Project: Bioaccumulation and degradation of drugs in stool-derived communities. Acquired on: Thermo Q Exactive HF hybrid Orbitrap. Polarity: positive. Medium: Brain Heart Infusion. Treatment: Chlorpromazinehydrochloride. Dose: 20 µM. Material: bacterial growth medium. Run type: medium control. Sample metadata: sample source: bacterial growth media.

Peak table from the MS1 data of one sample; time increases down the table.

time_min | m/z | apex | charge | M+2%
0.42 | 176.0706 | 4.5e5 | - | -
0.42 | 154.1227 | 3.4e5 | - | -
0.43 | 200.9958 | 4.8e6 | - | -
0.43 | 84.0812 | 4.7e6 | - | -
0.43 | 227.1754 | 4.2e6 | - | -
0.43 | 166.0863 | 3.8e6 | - | -
0.43 | 213.1597 | 3.6e6 | - | -
0.43 | 80.2739 | 3.3e6 | - | -
0.43 | 430.2005 | 3.2e6 | - | -
0.43 | 368.1270 | 3.1e6 | - | -
0.43 | 393.1218 | 3.0e6 | - | -
0.43 | 116.1436 | 2.9e6 | - | -
0.43 | 210.1125 | 2.8e6 | - | -
0.43 | 111.0205 | 2.6e6 | - | -
0.43 | 285.8934 | 2.6e6 | - | -
0.43 | 354.1113 | 2.6e6 | - | -
0.43 | 80.2755 | 2.4e6 | - | -
0.43 | 433.8191 | 2.4e6 | - | -
0.43 | 193.1336 | 2.3e6 | - | -
0.43 | 359.8187 | 2.2e6 | - | -
0.43 | 241.1699 | 2.2e6 | - | -
0.43 | 179.1179 | 2.1e6 | - | -
0.43 | 207.1129 | 2.1e6 | - | -
0.43 | 274.2738 | 2.0e6 | - | -
0.43 | 227.1542 | 1.9e6 | - | -
0.43 | 90.0553 | 1.9e6 | - | -
0.43 | 223.9884 | 1.9e6 | - | -
0.43 | 80.0256 | 1.9e6 | - | -
0.43 | 166.0974 | 1.9e6 | - | -
0.43 | 311.0686 | 1.8e6 | - | -
0.43 | 356.2546 | 1.7e6 | - | -
0.43 | 246.8627 | 1.7e6 | - | -
0.43 | 317.2075 | 1.7e6 | - | -
0.43 | 95.0607 | 1.5e6 | - | -
0.43 | 342.1811 | 1.5e6 | - | -
0.43 | 178.0863 | 1.5e6 | - | -
0.43 | 333.1180 | 1.5e6 | - | -
0.43 | 261.1600 | 1.4e6 | - | -
0.43 | 453.3072 | 1.4e6 | - | -
0.43 | 120.0446 | 1.3e6 | - | -
0.43 | 246.0138 | 1.3e6 | - | -
0.43 | 182.1176 | 1.3e6 | - | -
0.43 | 405.8244 | 1.3e6 | - | -
0.43 | 505.7492 | 1.3e6 | - | -
0.43 | 140.0706 | 1.2e6 | - | -
0.43 | 136.0758 | 1.2e6 | - | -
0.43 | 327.9183 | 1.2e6 | - | -
0.43 | 418.2336 | 1.2e6 | - | -
0.43 | 303.9041 | 1.1e6 | - | -
0.43 | 332.9113 | 1.1e6 | - | -
0.43 | 350.0999 | 1.0e6 | - | -
0.43 | 301.2123 | 1.0e6 | - | -
0.43 | 361.0844 | 1.0e6 | - | -
0.43 | 130.1591 | 1.0e6 | - | -
0.43 | 166.1227 | 1.0e6 | - | -
0.43 | 183.1492 | 1.0e6 | - | -
0.43 | 247.1441 | 1.0e6 | - | -
0.43 | 318.7922 | 9.7e5 | - | -
0.43 | 384.2127 | 9.2e5 | - | -
0.43 | 343.0579 | 8.7e5 | - | -
0.43 | 169.1336 | 8.7e5 | - | -
0.43 | 407.8240 | 8.7e5 | - | -
0.43 | 190.0862 | 8.5e5 | - | -
0.43 | 271.2015 | 8.2e5 | - | -
0.43 | 221.1284 | 8.1e5 | - | -
0.43 | 148.0605 | 8.0e5 | - | -
0.43 | 200.1071 | 7.8e5 | - | -
0.43 | 97.0651 | 7.6e5 | - | -
0.43 | 364.7978 | 7.5e5 | - | -
0.43 | 208.0968 | 7.4e5 | - | -
0.43 | 235.1076 | 7.3e5 | - | -
0.43 | 307.8998 | 7.3e5 | - | -
0.43 | 181.9929 | 7.2e5 | - | -
0.43 | 219.1743 | 7.2e5 | - | -
0.43 | 237.1234 | 6.8e5 | - | -
0.43 | 177.1022 | 6.4e5 | - | -
0.43 | 236.1393 | 6.0e5 | - | -
0.43 | 246.1125 | 5.9e5 | - | -
0.43 | 336.0845 | 5.9e5 | - | -
0.43 | 308.1968 | 5.4e5 | - | -
0.43 | 61.2824 | 5.4e5 | - | -
0.43 | 286.8918 | 5.3e5 | - | -
0.43 | 172.1332 | 5.1e5 | - | -
0.43 | 186.0913 | 5.0e5 | - | -
0.43 | 234.1123 | 4.8e5 | - | -
0.43 | 80.0245 | 4.8e5 | - | -
0.43 | 161.0710 | 4.8e5 | - | -
0.43 | 120.0657 | 4.7e5 | - | -
0.43 | 250.1548 | 4.5e5 | - | -
0.43 | 209.9460 | 4.5e5 | - | -
0.43 | 190.0711 | 4.5e5 | - | -
0.43 | 179.0815 | 4.3e5 | - | -
0.43 | 261.1237 | 4.3e5 | - | -
0.43 | 233.1284 | 4.1e5 | - | -
0.43 | 187.0867 | 4.1e5 | - | -
0.43 | 291.8850 | 3.8e5 | - | -
0.43 | 170.9852 | 3.7e5 | - | -
0.43 | 106.0502 | 3.3e5 | - | -
0.44 | 386.0800 | 3.5e6 | 1 | -
0.44 | 231.1126 | 3.1e6 | 1 | -
